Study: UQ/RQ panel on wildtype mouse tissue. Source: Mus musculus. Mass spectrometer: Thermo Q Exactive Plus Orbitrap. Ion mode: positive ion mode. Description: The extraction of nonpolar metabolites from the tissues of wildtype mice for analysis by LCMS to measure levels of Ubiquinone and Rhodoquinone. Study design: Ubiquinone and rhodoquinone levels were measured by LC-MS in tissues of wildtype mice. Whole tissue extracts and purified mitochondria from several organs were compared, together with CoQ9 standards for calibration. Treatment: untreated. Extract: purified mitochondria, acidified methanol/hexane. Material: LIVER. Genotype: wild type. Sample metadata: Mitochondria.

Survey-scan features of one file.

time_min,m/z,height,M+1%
0.02,929.562,2.2e4,-
0.02,866.461,1.7e4,-
0.03,758.232,2.4e4,-
0.04,846.465,2.5e4,-
0.04,762.524,3.4e4,-
0.05,927.513,2.7e4,-
0.06,774.564,2.9e4,-
0.06,703.578,1.9e4,-
0.06,842.456,1.7e4,-
0.07,787.610,2.4e4,-
0.07,822.613,2.6e4,-
0.08,929.574,2.2e4,-
0.08,830.498,4.0e4,-
0.08,944.488,2.3e4,-
0.10,846.470,3.0e4,-
0.12,908.513,2.7e4,-
0.12,774.556,2.9e4,-
0.12,749.531,1.9e4,-
0.13,831.513,2.1e4,-
0.13,908.503,2.6e4,-
0.13,862.542,2.0e4,-
0.13,852.544,2.1e4,60
0.13,832.257,2.0e4,-
0.14,929.564,2.2e4,-
0.14,831.503,2.1e4,-
0.14,944.480,2.0e4,-
0.15,908.527,2.8e4,-
0.15,862.555,2.3e4,-
0.15,884.525,2.1e4,-
0.15,884.542,1.9e4,-
0.16,882.491,3.2e4,-
0.16,882.501,3.7e4,-
0.16,933.534,2.5e4,-
0.16,862.540,2.4e4,-
0.16,855.564,2.0e4,50
0.18,832.255,2.1e4,-
0.18,703.567,2.1e4,-
0.18,855.575,2.2e4,-
0.18,678.476,1.8e4,-
0.19,944.483,2.3e4,-
0.19,774.557,3.3e4,-
0.19,898.495,2.1e4,-
0.19,821.599,1.9e4,-
0.21,858.506,3.4e4,-
0.21,932.516,3.0e4,-
0.21,908.509,2.9e4,-
0.21,852.535,2.3e4,-
0.21,929.564,2.0e4,-
0.22,850.488,1.8e4,-
0.22,866.480,1.7e4,-
0.22,932.524,2.5e4,-
0.23,907.619,5.1e4,-
0.23,862.544,3.0e4,-
0.23,862.556,2.3e4,-
0.23,831.505,2.3e4,-
0.24,944.493,2.3e4,-
0.25,944.485,2.5e4,-
0.25,933.528,2.3e4,-
0.26,762.524,2.7e4,50
0.26,855.580,2.1e4,-
0.26,831.511,2.3e4,-
0.26,821.586,1.9e4,-
0.27,907.589,5.1e4,-
0.27,884.547,2.2e4,-
0.27,848.461,2.2e4,-
0.27,787.610,2.5e4,-
0.27,831.495,2.3e4,-
0.27,848.479,1.7e4,-
0.28,855.569,2.6e4,-
0.28,762.506,2.1e4,-
0.28,831.509,2.4e4,-
0.29,929.575,1.8e4,-
0.29,884.523,1.7e4,-
0.29,913.577,1.7e4,-
0.29,858.507,3.5e4,-
0.29,727.547,2.5e4,-
0.30,907.616,5.3e4,-
0.30,832.257,2.3e4,-
0.31,908.509,2.8e4,-
0.31,831.502,2.8e4,-
0.31,932.514,2.5e4,-
0.31,929.560,2.1e4,-
0.31,774.569,2.5e4,-
0.31,727.553,2.0e4,-
0.32,882.498,3.6e4,-
0.32,848.459,2.2e4,-
0.32,821.585,2.1e4,-
0.33,892.467,3.8e4,-
0.33,774.558,2.9e4,37
0.33,852.543,2.1e4,-
0.33,842.543,1.7e4,-
0.33,762.524,2.4e4,-
0.34,759.219,2.2e4,-
0.34,709.509,2.5e4,-
0.36,846.472,4.2e4,-
0.36,944.486,2.5e4,-
0.36,850.491,1.9e4,-
0.36,864.568,1.7e4,-
0.38,831.508,2.6e4,-
0.38,927.506,2.4e4,-
0.38,893.486,2.1e4,-
0.38,908.511,2.9e4,-
0.38,907.617,5.4e4,-
0.39,858.500,3.3e4,-
0.39,882.485,3.3e4,-
0.39,774.576,2.6e4,-
0.40,856.531,1.8e4,-
0.40,933.529,2.0e4,-
0.40,848.465,2.2e4,-
0.41,927.515,2.3e4,-
0.41,866.474,1.9e4,-
0.42,821.583,2.1e4,-
0.42,858.512,3.5e4,-
0.42,908.531,2.2e4,-
0.42,957.531,3.1e4,-
0.43,933.525,2.1e4,-
0.43,908.506,2.7e4,-
0.43,930.594,2.2e4,-
0.43,686.201,2.2e4,-
0.44,874.509,1.8e4,-
0.44,606.367,1.8e4,-
0.44,672.407,1.7e4,-
0.44,831.499,3.0e4,-
0.44,900.746,2.0e4,-
0.44,866.486,1.7e4,-
0.45,879.581,3.0e4,-
0.45,864.558,2.1e4,-
0.46,846.464,4.7e4,-
0.46,862.547,2.8e4,-
0.46,847.480,2.5e4,-
0.46,881.535,2.4e4,-
0.46,866.479,1.7e4,-
0.46,874.522,1.8e4,-
0.46,793.248,3.5e4,-
0.46,930.594,2.9e4,-
0.46,852.517,2.7e4,-
0.46,868.481,2.7e4,-
0.46,789.509,2.3e4,-
0.46,913.573,2.2e4,-
0.46,850.486,2.0e4,-
0.47,826.532,2.8e4,-
0.47,884.528,2.2e4,-
0.47,966.474,2.2e4,-
0.47,762.577,4.7e4,-
0.47,688.518,2.3e4,-
0.47,704.528,2.3e4,-
0.47,693.520,2.2e4,-
0.47,792.948,2.1e4,-
0.47,802.536,1.9e4,-
0.47,606.555,1.8e4,-
0.47,658.506,1.7e4,-
0.47,900.559,1.7e4,-
0.47,831.556,5.4e4,-
0.47,902.757,4.9e4,64
0.47,886.758,3.7e4,-
0.47,709.504,2.4e4,-
0.47,844.525,1.9e4,-
0.47,642.515,1.8e4,61
0.47,727.551,5.7e4,47
0.47,623.506,5.5e4,-
0.47,774.580,5.5e4,-
0.47,900.737,5.1e4,66
0.47,748.530,5.0e4,55
0.47,634.452,3.6e4,-
0.47,722.508,3.5e4,-
0.47,678.475,3.4e4,55
0.47,863.557,2.7e4,-
0.47,703.562,2.6e4,-
0.47,758.273,2.6e4,-
0.47,775.560,2.4e4,-
0.47,635.463,1.9e4,-
0.47,649.517,1.7e4,-
0.48,753.565,5.9e4,-
0.48,792.798,5.8e4,-
0.48,768.785,3.5e4,-
0.48,702.541,3.0e4,-
0.48,644.495,2.8e4,-
0.48,758.854,2.5e4,-
0.48,792.162,2.4e4,-
0.48,926.752,2.0e4,-
0.48,827.535,1.7e4,-
0.48,768.845,4.9e4,-
0.48,620.439,4.2e4,-
0.48,665.458,3.5e4,-
0.48,768.321,3.5e4,-
0.48,672.521,2.2e4,-
0.48,660.486,2.1e4,-
0.48,616.459,1.7e4,-
0.48,989.656,5.1e4,-
0.48,692.528,5.0e4,-
0.48,696.432,3.2e4,-
0.48,990.675,3.0e4,-
0.48,891.583,2.7e4,-
0.48,677.555,2.3e4,-
0.48,979.671,2.1e4,-
0.48,723.503,1.9e4,-
0.48,610.622,1.8e4,-
0.48,768.262,4.6e4,-
0.48,652.413,4.0e4,-
0.48,849.480,1.8e4,-
0.49,892.467,3.3e4,-
0.49,886.553,5.2e4,-
0.49,821.600,3.7e4,-
0.49,822.473,2.5e4,-
0.49,866.483,1.9e4,-
0.49,877.563,5.3e4,-
0.49,912.565,3.2e4,-
0.50,882.503,2.9e4,-
0.50,858.508,3.8e4,-
0.50,665.462,2.4e4,-
0.50,939.477,1.9e4,-
0.50,788.514,2.7e4,-
0.50,848.466,2.0e4,-
0.51,957.526,3.1e4,-
0.51,933.535,1.7e4,-
0.51,874.523,1.7e4,-
0.51,929.557,1.9e4,-
0.51,739.534,1.8e4,-
0.51,900.743,1.7e4,-
0.52,868.477,3.9e4,-
0.52,831.527,2.8e4,-
0.52,762.577,2.1e4,-
0.52,853.523,2.0e4,-
0.52,958.526,2.0e4,-
0.52,932.520,2.9e4,-
0.53,858.500,3.4e4,-
0.53,774.588,2.4e4,-
0.53,881.500,2.5e4,-
0.53,884.536,2.1e4,-
0.53,864.561,1.7e4,-
0.53,832.248,2.0e4,-
0.54,907.615,5.5e4,-
0.54,882.484,1.9e4,-
0.55,759.222,2.1e4,-
0.56,882.504,1.8e4,-
0.57,858.520,2.2e4,-
0.58,932.519,2.0e4,-
0.58,929.531,1.7e4,-
0.58,931.521,5.2e4,-
0.59,830.500,4.3e4,-
0.60,884.532,2.4e4,-
0.60,932.526,2.7e4,-
0.60,908.510,2.7e4,-
0.60,957.532,3.8e4,-
0.60,879.573,1.7e4,-
0.61,939.481,1.9e4,-
0.61,933.533,2.1e4,-
0.61,858.512,4.6e4,-
0.61,943.486,3.4e4,-
0.61,883.533,2.7e4,-
0.61,855.565,2.1e4,-
0.62,860.537,4.0e4,-
0.62,881.502,2.8e4,-
0.62,753.561,2.2e4,-
0.62,874.508,2.1e4,-
0.62,832.258,1.9e4,-
0.62,798.591,1.8e4,-
0.62,623.502,3.4e4,-
0.62,792.799,1.7e4,-
0.62,907.588,5.0e4,-
0.62,829.552,2.4e4,-
0.62,703.571,1.7e4,-
0.63,821.598,2.6e4,-
0.63,722.493,1.8e4,-
0.63,847.485,1.8e4,-
0.63,738.532,3.5e4,-
0.63,798.602,2.6e4,-
0.63,678.473,2.0e4,-
0.63,860.529,4.2e4,-
0.63,788.510,1.9e4,-
0.64,755.544,5.5e4,-
0.64,792.250,3.4e4,-
0.64,842.536,2.1e4,-
0.64,898.494,1.8e4,-
0.64,751.546,5.6e4,-
0.64,779.550,2.6e4,-
0.64,879.587,2.4e4,-
0.64,944.491,2.2e4,-
0.64,822.620,2.2e4,-
0.65,700.529,3.7e4,-
0.65,774.580,2.4e4,-
0.65,762.593,2.1e4,-
0.65,625.317,2.1e4,-
0.65,893.486,2.0e4,-
0.65,913.577,1.8e4,-
0.65,850.495,1.7e4,-
0.65,831.510,2.7e4,-
0.66,792.311,2.8e4,-
0.66,748.540,2.9e4,-
0.66,739.538,1.8e4,-
0.66,861.548,3.8e4,61
0.66,773.590,4.6e4,-
0.66,616.460,3.5e4,-
0.66,727.551,2.9e4,-
0.66,882.482,2.7e4,-
0.66,842.511,1.7e4,-
0.67,822.458,3.9e4,-
0.67,792.859,2.8e4,-
0.67,731.539,4.0e4,-
0.67,823.479,2.0e4,-
0.67,738.536,3.4e4,-
0.67,879.574,2.2e4,-
0.67,866.483,1.7e4,-
0.68,653.546,6.0e4,-
0.68,665.468,2.2e4,-
0.68,908.522,1.8e4,-
0.68,701.533,1.7e4,-
0.68,848.484,1.7e4,-
0.68,709.513,2.8e4,-
0.68,846.469,3.7e4,-
0.68,831.517,2.7e4,-
0.69,821.601,2.9e4,-
0.69,892.466,2.7e4,-
0.69,674.506,1.8e4,57
0.70,692.528,2.6e4,-
0.70,881.532,2.2e4,-
0.70,779.551,2.6e4,-
0.70,774.589,2.3e4,-
0.71,856.528,4.1e4,-
0.71,908.507,2.5e4,-
0.71,692.523,2.4e4,-
0.71,822.599,2.1e4,-
0.71,748.556,1.8e4,-
0.71,854.573,5.6e4,-
0.71,944.489,1.9e4,-
0.71,769.849,1.8e4,-
0.72,788.513,2.4e4,-
0.72,929.779,2.4e4,-
0.72,842.535,2.0e4,-
0.72,788.619,3.0e4,-
0.72,864.559,1.7e4,-
0.73,787.610,2.9e4,-
0.73,613.517,2.2e4,-
0.73,855.574,3.0e4,-
0.73,768.787,3.0e4,-
0.73,762.592,2.6e4,-
0.73,872.712,2.4e4,-
0.74,928.777,3.8e4,-
0.74,758.218,3.2e4,-
0.74,930.624,2.8e4,-
0.74,631.556,2.2e4,-
0.74,928.584,4.4e4,56
0.74,788.639,3.4e4,-
0.74,863.576,3.2e4,-
0.74,912.564,3.0e4,-
0.74,927.514,3.5e4,-
0.75,908.535,2.5e4,-
0.75,846.488,2.1e4,-
0.75,883.534,3.1e4,-
0.75,886.555,5.0e4,-
0.75,831.522,3.6e4,-
0.75,879.586,2.8e4,-
0.75,832.255,2.2e4,-
0.75,892.482,1.7e4,-
0.76,880.600,5.8e4,-
0.76,816.545,4.5e4,-
0.76,829.551,3.5e4,-
0.76,833.443,2.8e4,-
0.76,759.219,2.3e4,-
0.76,844.522,2.0e4,-
0.77,881.533,2.5e4,-
0.77,798.590,2.4e4,-
0.77,748.550,2.0e4,-
0.77,823.480,2.4e4,-
0.77,933.539,1.9e4,-
0.77,769.331,2.4e4,-
0.78,788.515,2.8e4,-
0.78,908.516,2.8e4,-
0.78,692.520,1.7e4,-
0.78,943.491,2.0e4,-
0.78,788.620,3.0e4,-
0.78,727.555,2.4e4,-
0.79,932.516,2.1e4,-
0.80,757.561,3.5e4,-
0.80,692.524,2.6e4,-
0.80,832.254,2.4e4,-
0.80,863.582,2.1e4,-
0.80,857.520,2.4e4,-
0.80,821.600,2.3e4,-
0.80,753.566,2.8e4,-
0.80,862.543,2.5e4,-
0.80,848.499,1.7e4,-
0.81,932.533,2.4e4,-
0.81,787.606,2.4e4,-
0.81,892.484,1.8e4,-
0.81,739.535,1.8e4,-
0.81,722.513,1.7e4,-
0.81,834.250,1.8e4,-
0.81,929.592,1.7e4,-
0.82,774.581,2.2e4,-
0.82,863.562,2.2e4,-
0.82,748.546,2.1e4,-
0.82,882.514,2.6e4,-
0.82,900.749,1.7e4,-
0.83,787.620,2.1e4,-
0.83,821.582,2.0e4,-
0.83,842.507,1.8e4,-
0.83,839.542,2.5e4,-
0.84,753.569,2.4e4,-
0.84,929.581,1.8e4,-
